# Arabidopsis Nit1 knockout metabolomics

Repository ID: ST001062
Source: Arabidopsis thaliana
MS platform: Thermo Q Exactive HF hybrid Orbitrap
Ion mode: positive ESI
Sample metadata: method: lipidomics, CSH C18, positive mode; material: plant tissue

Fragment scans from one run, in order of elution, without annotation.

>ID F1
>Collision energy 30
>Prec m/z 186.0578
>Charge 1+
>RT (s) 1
m/z	Abundance %
84.9599	1
93.0574	1
106.0653	6
168.0478	2
186.0583	100
//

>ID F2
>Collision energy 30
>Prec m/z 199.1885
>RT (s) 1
m/z	Abundance %
74.0965	1
80.9481	1
100.0758	1
199.1890	100
//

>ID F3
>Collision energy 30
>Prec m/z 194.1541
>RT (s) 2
m/z	Abundance %
98.0602	1
104.0704	1
135.0443	4
194.1542	100
//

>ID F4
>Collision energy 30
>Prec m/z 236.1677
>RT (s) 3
m/z	Abundance %
104.0708	100
133.1047	7
135.0838	5
141.0008	12
171.1203	18
219.0476	57
236.1678	39
//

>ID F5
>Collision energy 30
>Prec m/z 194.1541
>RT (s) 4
m/z	Abundance %
98.0600	2
104.0707	2
135.0441	5
194.1541	100
//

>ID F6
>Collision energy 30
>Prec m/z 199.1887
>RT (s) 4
m/z	Abundance %
74.0964	2
80.9478	1
100.0757	1
199.1889	100
//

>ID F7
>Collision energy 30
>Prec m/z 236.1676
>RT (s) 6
m/z	Abundance %
104.0708	100
133.1041	13
141.0005	16
171.1207	20
219.0483	40
219.2294	5
236.1682	45
//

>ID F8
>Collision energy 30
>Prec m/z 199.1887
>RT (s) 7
m/z	Abundance %
74.0965	2
82.9448	1
199.1890	100
//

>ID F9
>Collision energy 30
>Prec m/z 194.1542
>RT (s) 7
m/z	Abundance %
98.0600	1
104.0706	1
135.0442	5
194.1542	100
//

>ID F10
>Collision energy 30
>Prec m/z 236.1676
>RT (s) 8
m/z	Abundance %
104.0708	100
105.0728	3
133.1044	14
135.0835	4
141.0005	9
171.1201	22
218.1590	2
219.0475	47
236.1674	48
//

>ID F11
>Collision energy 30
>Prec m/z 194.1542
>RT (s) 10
m/z	Abundance %
98.0602	1
104.0707	1
135.0441	5
194.1542	100
//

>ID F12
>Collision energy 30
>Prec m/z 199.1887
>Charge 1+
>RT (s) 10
m/z	Abundance %
74.0965	2
80.9480	1
100.0754	1
199.1890	100
//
